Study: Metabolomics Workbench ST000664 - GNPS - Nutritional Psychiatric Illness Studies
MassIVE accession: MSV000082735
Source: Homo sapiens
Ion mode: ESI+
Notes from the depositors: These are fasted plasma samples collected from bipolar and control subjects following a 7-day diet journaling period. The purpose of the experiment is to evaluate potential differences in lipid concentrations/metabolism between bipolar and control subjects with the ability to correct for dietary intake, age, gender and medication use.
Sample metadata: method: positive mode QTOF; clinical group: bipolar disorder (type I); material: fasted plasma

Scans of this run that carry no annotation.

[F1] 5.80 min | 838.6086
strong (>30%): 780.5513
medium (5-30%): 184.0733 838.6072
weak (<5%): 753.5238

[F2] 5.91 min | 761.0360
strong (>30%): 703.5724 761.0349
medium (5-30%): 184.0724 478.3265 524.3138
weak (<5%): 313.2758 444.2193 462.8040 502.5048 520.4971 542.4899 597.4769 603.3670 609.9305 632.9175 682.4459 686.2394 731.4930 731.5272

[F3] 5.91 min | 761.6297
strong (>30%): 703.5730
medium (5-30%): 184.0731
weak (<5%): 685.5557

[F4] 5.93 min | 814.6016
strong (>30%): 756.5496
medium (5-30%): 184.0727 814.6010
weak (<5%): 629.5426

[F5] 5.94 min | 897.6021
strong (>30%): 703.5723
medium (5-30%): 184.0731 897.6027
weak (<5%): 780.5493

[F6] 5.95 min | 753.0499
strong (>30%): 184.0732 703.5684 725.5549
medium (5-30%): 542.4885 619.4669 666.4792 743.4547 753.0463
weak (<5%): 86.0962 185.0750 524.3123 597.4890 704.5716 706.5704 726.5023 726.5547

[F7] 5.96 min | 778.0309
strong (>30%): 184.0728 756.5488 757.5577 758.5613
medium (5-30%): 185.0762 595.4683 703.5686 719.4681 758.6047
weak (<5%): 124.9985 146.9811 573.4810 666.4741 726.5509 726.5898 753.5319 778.0250

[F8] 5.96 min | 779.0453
strong (>30%): 184.0750 573.4878 595.4699 596.4703 719.4695 756.5592 757.5625 759.5590
medium (5-30%): 86.1002 146.9795 719.4335 720.4625 758.5548 758.5890 760.5997
weak (<5%): 185.0797 727.5621

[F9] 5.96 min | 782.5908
strong (>30%): 184.0732 185.0766
medium (5-30%): 186.0777 780.0509
weak (<5%): 86.0976 124.9998

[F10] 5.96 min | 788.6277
strong (>30%): 788.6230
medium (5-30%): 184.0735 647.5046 730.5370 780.5485
weak (<5%): 603.5323 770.6133

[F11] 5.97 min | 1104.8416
strong (>30%): 703.5700 704.5673 725.5532 726.5541 1104.8333
medium (5-30%): 184.0719 666.4714 666.4930 667.4896 704.6099 780.5568 781.5347 802.5042 802.5483 803.5474
weak (<5%): 146.9811 524.3364 542.4876 542.5040 717.6014 744.4762 803.5230

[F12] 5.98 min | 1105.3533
strong (>30%): 184.0724 703.5707 704.5695 725.5552 726.5648 727.5540 1105.3369
medium (5-30%): 666.4814 666.5105 667.4865 704.5957 705.5781 726.6057 780.5295 780.5568 781.5662 782.5654 802.5266 803.5414 804.5518
weak (<5%): 185.0704 725.5204 743.4579 744.4608 803.5704 805.9700 1073.7952 1073.8317

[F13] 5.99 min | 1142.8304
strong (>30%): 703.5729 725.5519 780.5565 802.5295 1142.8154
medium (5-30%): 184.0732 542.4860 619.4662 666.4816 726.5547
weak (<5%): 666.4460 667.4947 703.6304 704.5578 704.5711 704.5977 705.5800 743.4553 743.4747 743.5003 768.5465 778.0880 778.5280 778.5575 781.5533 794.5932 803.5338 803.5632

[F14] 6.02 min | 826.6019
strong (>30%): 768.5522 826.5992
medium (5-30%): 184.0730
weak (<5%): 808.5837

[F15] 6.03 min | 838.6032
strong (>30%): 780.5505
medium (5-30%): 184.0733 838.6042
weak (<5%): 653.5488

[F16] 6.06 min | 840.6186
strong (>30%): 782.5651
medium (5-30%): 184.0740 840.6166
weak (<5%): 781.5529

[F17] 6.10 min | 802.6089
strong (>30%): 619.4673 743.4589 744.5517
medium (5-30%): 184.0729 219.1746 597.4850
weak (<5%): 146.9821 220.1769 780.5533 781.5478

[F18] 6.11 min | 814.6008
strong (>30%): 756.5519 814.5968
medium (5-30%): 184.0737
weak (<5%): 629.5430 673.5212

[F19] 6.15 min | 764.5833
strong (>30%): 623.5025 706.5380
medium (5-30%): 184.0733 339.2902
weak (<5%): 337.2748

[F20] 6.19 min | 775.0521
strong (>30%): 775.0504
medium (5-30%): 184.0779 550.3192
weak (<5%): 185.0787 444.2067 478.3195 522.5405 684.4724

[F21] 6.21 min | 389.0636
strong (>30%): 116.9683 195.0359
medium (5-30%): 371.0568
weak (<5%): 134.9787 152.9899 310.9983 329.0063

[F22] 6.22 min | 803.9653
strong (>30%): 184.0725 782.5693 783.5700 784.5728
medium (5-30%): 185.0745 745.4741 745.5494 781.5728
weak (<5%): 124.9947 125.0011 186.0778 603.5087 620.4648 621.4543 621.4816 744.4746 744.5037 780.5116 780.5411 781.5220 800.9901 801.0198

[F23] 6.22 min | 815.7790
strong (>30%): 806.5662 807.5697
medium (5-30%): 184.0736 808.5729
weak (<5%): 185.0760 757.5566

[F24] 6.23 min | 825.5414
strong (>30%): 825.5408
medium (5-30%): 478.3290 550.3252 767.5673 806.5649
weak (<5%): 184.0740 185.0761 367.1884 419.1868 478.2667 491.2598 514.2928 518.3024 550.2648 551.3174 623.5018 661.4290 697.4196 712.2532 772.5103 785.4427 796.0206 807.5622 807.5965 808.5693 808.5946 822.8686 823.3707

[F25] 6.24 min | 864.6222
strong (>30%): 806.5659
medium (5-30%): 184.0738 864.6199

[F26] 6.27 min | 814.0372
strong (>30%): 814.0424
medium (5-30%): 184.0738 478.3332 479.3362 526.3173 628.5320 806.5702
weak (<5%): 367.1898 527.3215 550.3199 550.3428 551.3310 599.4935 600.4965 623.4985 624.5016 629.5413 661.9196 685.4189 685.9208 713.2708 756.5443 762.4584 782.5640 784.5699 804.5848 806.6218 807.5781

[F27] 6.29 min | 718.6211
strong (>30%): 184.0733
medium (5-30%): 185.0764 700.5810
weak (<5%): 86.0974 124.9999 716.2843

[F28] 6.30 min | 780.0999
strong (>30%): 184.0733 758.5663 759.5704 760.5728
medium (5-30%): 185.0762
weak (<5%): 125.0000 186.0770 597.4843 721.4723 761.5793

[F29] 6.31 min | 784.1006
strong (>30%): 184.0731
medium (5-30%): 125.0001 185.0765 186.0779
weak (<5%): 86.0979 497.3419 781.0568 782.0519 782.5672

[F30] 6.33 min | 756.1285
strong (>30%): 184.0735
medium (5-30%): 185.0731
